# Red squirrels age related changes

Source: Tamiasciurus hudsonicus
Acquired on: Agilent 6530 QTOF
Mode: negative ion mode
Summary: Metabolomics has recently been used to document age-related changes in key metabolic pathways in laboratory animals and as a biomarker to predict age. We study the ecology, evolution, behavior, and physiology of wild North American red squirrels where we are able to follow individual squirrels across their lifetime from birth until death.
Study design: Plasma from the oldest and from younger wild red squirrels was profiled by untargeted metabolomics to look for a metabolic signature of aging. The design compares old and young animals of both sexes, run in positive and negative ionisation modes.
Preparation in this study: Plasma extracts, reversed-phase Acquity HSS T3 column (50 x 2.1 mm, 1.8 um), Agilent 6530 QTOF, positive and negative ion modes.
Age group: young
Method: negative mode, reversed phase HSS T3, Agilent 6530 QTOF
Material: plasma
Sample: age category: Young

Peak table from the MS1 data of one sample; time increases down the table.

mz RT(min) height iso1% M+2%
934.637 22.77 1.2e3 - -
584.351 22.78 4.8e3 41 38
640.406 22.78 3.4e3 66 -
653.370 22.78 2.5e3 - -
750.394 22.78 2.2e3 - -
433.174 22.78 2.2e3 - -
698.621 22.78 1.9e3 57 59
752.413 22.78 1.6e3 - -
816.609 22.78 1.6e3 - -
754.416 22.78 1.4e3 63 -
806.400 22.78 1.4e3 - -
738.386 22.78 1.3e3 - -
677.401 22.78 1.3e3 - -
694.430 22.78 4.2e3 66 33
409.189 22.78 4.0e3 31 -
708.441 22.78 4.0e3 62 -
394.183 22.78 1.9e3 - -
707.411 22.78 1.7e3 - -
431.188 22.78 1.4e3 - -
672.429 22.78 1.2e3 - -
378.161 22.78 1.2e3 - -
483.195 22.79 3.0e3 34 -
473.165 22.79 2.0e3 - -
408.162 22.80 4.7e3 - -
630.397 22.80 2.0e3 - -
305.245 22.80 1.8e3 - -
656.885 22.80 1.2e3 - -
982.990 22.81 6.7e3 22 -
335.220 22.81 5.2e3 18 -
829.653 22.81 5.0e3 57 51
674.423 22.81 4.2e3 53 32
367.159 22.81 3.0e3 - -
520.910 22.81 2.7e3 - -
599.506 22.81 2.7e3 34 -
149.994 22.81 2.1e3 - -
313.235 22.81 1.9e3 - -
614.523 22.81 1.8e3 51 -
925.629 22.81 1.7e3 - -
386.133 22.81 1.7e3 - -
454.186 22.81 1.7e3 - -
427.164 22.82 6.2e3 - -
451.342 22.82 5.6e3 38 -
417.138 22.82 3.8e3 - -
531.429 22.82 3.2e3 - -
419.135 22.82 3.1e3 29 -
440.186 22.82 2.6e3 41 -
487.312 22.82 1.7e3 - -
541.456 22.82 1.5e3 - -
457.142 22.82 1.4e3 - -
552.366 22.83 4.5e3 35 -
522.270 22.83 2.0e3 - -
474.205 22.83 1.2e3 - -
397.234 22.83 6.6e3 35 -
532.302 22.83 3.7e3 - -
502.201 22.83 3.3e3 - -
445.332 22.83 2.6e3 41 -
467.164 22.83 2.5e3 - -
736.434 22.83 2.0e3 69 -
675.537 22.83 1.9e3 49 -
540.328 22.83 1.7e3 - -
102.947 22.83 1.7e3 - -
929.554 22.83 1.4e3 - -
600.292 22.83 1.3e3 - -
650.371 22.84 5.9e3 - -
299.259 22.84 3.5e3 - -
477.180 22.84 3.1e3 - -
174.956 22.84 3.0e3 - -
508.272 22.84 2.7e3 - -
192.928 22.84 1.9e3 - -
163.901 22.84 1.5e3 - -
119.908 22.84 1.4e3 - -
494.326 22.85 4.0e3 - -
146.924 22.85 2.1e3 - -
173.959 22.85 1.5e3 - -
283.264 22.86 2.3e3 - -
792.605 22.87 2.1e3 - -
670.431 22.88 4.9e3 - -
637.517 22.88 3.6e3 - -
370.239 22.88 2.2e3 - -
671.425 22.88 2.1e3 - -
481.338 22.88 1.8e3 - -
720.428 22.88 1.6e3 - -
754.482 22.88 1.3e3 - -
490.159 22.88 1.3e3 - -
418.158 22.88 7.8e3 - -
644.411 22.88 7.6e3 60 20
418.073 22.88 7.0e3 - -
811.678 22.88 6.8e3 58 24
416.079 22.88 6.5e3 - -
873.646 22.88 6.1e3 59 41
652.405 22.88 6.0e3 - -
610.393 22.88 5.8e3 62 30
531.345 22.88 5.7e3 - -
412.124 22.88 5.7e3 - -
663.413 22.88 5.0e3 44 22
381.178 22.88 4.9e3 - -
688.438 22.88 4.7e3 57 25
432.140 22.88 4.6e3 - -
424.148 22.88 4.5e3 36 -
442.168 22.88 4.4e3 - -
